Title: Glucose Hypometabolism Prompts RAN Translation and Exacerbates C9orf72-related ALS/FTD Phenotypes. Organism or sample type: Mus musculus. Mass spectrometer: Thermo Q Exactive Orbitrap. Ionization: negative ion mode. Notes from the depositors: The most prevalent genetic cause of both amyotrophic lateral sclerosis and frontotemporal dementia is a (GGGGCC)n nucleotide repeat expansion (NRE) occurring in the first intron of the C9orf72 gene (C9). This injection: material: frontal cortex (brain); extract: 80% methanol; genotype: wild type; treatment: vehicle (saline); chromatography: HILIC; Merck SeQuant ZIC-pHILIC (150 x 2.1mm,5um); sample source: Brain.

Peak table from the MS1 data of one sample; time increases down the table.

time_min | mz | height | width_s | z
11.00 | 389.996 | 3.2e4 | 5 | -
11.00 | 127.897 | 3.2e4 | 23 | -
11.00 | 268.086 | 2.7e4 | 11 | -
11.02 | 252.935 | 2.7e5 | 11 | -
11.02 | 78.919 | 1.9e5 | 8 | -
11.02 | 269.961 | 1.4e5 | 13 | -
11.02 | 142.917 | 9.1e4 | 7 | -
11.02 | 232.979 | 6.0e4 | 15 | -
11.02 | 324.093 | 5.1e4 | 10 | -
11.02 | 333.049 | 4.9e4 | 7 | -
11.02 | 256.060 | 4.1e4 | 6 | -
11.02 | 356.059 | 4.1e4 | 8 | -
11.02 | 404.053 | 4.0e4 | 12 | -
11.02 | 159.030 | 4.0e4 | 41 | -
11.02 | 87.020 | 3.3e4 | 12 | -
11.02 | 171.077 | 3.2e4 | 7 | -
11.02 | 369.986 | 2.9e4 | 10 | -
11.04 | 635.141 | 2.9e5 | 14 | 1
11.04 | 80.917 | 1.6e5 | 13 | -
11.04 | 99.006 | 1.6e5 | 15 | -
11.04 | 305.930 | 1.1e5 | 11 | -
11.04 | 140.919 | 8.3e4 | 8 | -
11.04 | 176.817 | 4.0e4 | 5 | -
11.04 | 240.969 | 2.8e4 | 6 | -
11.06 | 481.100 | 1.6e5 | 9 | -
11.06 | 125.900 | 9.0e4 | 14 | -
11.06 | 280.103 | 6.9e4 | 8 | -
11.06 | 299.038 | 6.6e4 | 8 | -
11.08 | 211.001 | 2.0e5 | 19 | -
11.08 | 188.056 | 1.2e5 | 9 | -
11.08 | 116.934 | 6.5e4 | 41 | -
11.08 | 212.998 | 5.0e4 | 5 | -
11.08 | 135.050 | 4.1e4 | 6 | -
11.10 | 356.975 | 2.8e5 | 6 | -
11.10 | 475.111 | 1.5e5 | 7 | -
11.10 | 146.024 | 1.3e5 | 11 | -
11.10 | 236.004 | 9.4e4 | 11 | -
11.10 | 216.013 | 8.7e4 | 21 | -
11.10 | 146.288 | 8.5e4 | 7 | -
11.10 | 490.094 | 7.8e4 | 5 | -
11.10 | 355.979 | 7.4e4 | 6 | -
11.10 | 337.089 | 6.3e4 | 9 | -
11.10 | 258.061 | 5.9e4 | 6 | -
11.12 | 146.035 | 3.2e5 | 12 | -
11.12 | 330.063 | 3.1e5 | 8 | -
11.12 | 329.112 | 2.1e5 | 8 | -
11.12 | 146.063 | 2.0e5 | 8 | -
11.12 | 379.068 | 1.7e5 | 7 | -
11.12 | 330.979 | 1.2e5 | 18 | -
11.12 | 357.134 | 6.4e4 | 14 | -
11.14 | 234.991 | 3.3e5 | 14 | -
11.14 | 320.062 | 3.1e5 | 9 | -
11.14 | 122.025 | 1.8e5 | 19 | -
11.14 | 149.053 | 1.5e5 | 11 | -
11.14 | 331.055 | 1.4e5 | 6 | -
11.14 | 128.040 | 1.3e5 | 7 | -
11.14 | 125.900 | 1.2e5 | 5 | -
11.14 | 493.108 | 1.0e5 | 12 | -
11.14 | 129.032 | 9.9e4 | 13 | -
11.14 | 162.020 | 9.3e4 | 21 | -
11.14 | 374.053 | 8.9e4 | 8 | -
11.14 | 357.026 | 8.1e4 | 9 | -
11.14 | 371.082 | 7.5e4 | 8 | -
11.14 | 343.091 | 4.9e4 | 7 | -
11.16 | 293.099 | 3.0e5 | 8 | -
11.16 | 522.087 | 2.1e5 | 13 | -
11.16 | 145.804 | 2.1e5 | 9 | -
11.16 | 504.090 | 2.0e5 | 14 | -
11.16 | 174.708 | 1.7e5 | 15 | -
11.16 | 436.023 | 1.6e5 | 8 | -
11.16 | 317.056 | 1.0e5 | 8 | -
11.16 | 337.062 | 9.3e4 | 9 | -
11.16 | 329.067 | 5.4e4 | 5 | -
11.16 | 278.002 | 5.3e4 | 18 | -
11.16 | 89.762 | 3.3e4 | 15 | -
11.18 | 113.024 | 3.3e5 | 22 | -
11.18 | 360.035 | 6.1e4 | 7 | -
11.18 | 390.997 | 4.0e4 | 5 | -
11.20 | 127.003 | 1.8e5 | 26 | -
11.20 | 125.900 | 1.6e5 | 14 | -
11.20 | 201.021 | 1.6e5 | 15 | -
11.20 | 158.082 | 1.3e5 | 25 | -
11.20 | 112.015 | 4.0e4 | 19 | -
11.22 | 175.050 | 2.8e5 | 5 | -
11.22 | 146.065 | 2.5e5 | 5 | -
11.22 | 122.024 | 1.8e5 | 7 | -
11.22 | 362.050 | 9.5e4 | 8 | -
11.22 | 108.045 | 2.8e4 | 8 | -
11.24 | 123.902 | 2.8e5 | 57 | -
11.24 | 71.014 | 2.4e5 | 15 | -
11.24 | 175.010 | 2.4e5 | 8 | -
11.24 | 634.152 | 2.3e5 | 9 | -
11.24 | 349.041 | 1.1e5 | 16 | -
11.24 | 389.012 | 1.0e5 | 6 | -
11.24 | 196.028 | 7.2e4 | 5 | -
11.24 | 87.766 | 4.1e4 | 11 | -
11.26 | 374.041 | 3.6e5 | 18 | -
11.26 | 178.032 | 2.6e5 | 15 | -
11.26 | 175.041 | 2.5e5 | 15 | -
11.26 | 128.030 | 1.7e5 | 14 | -
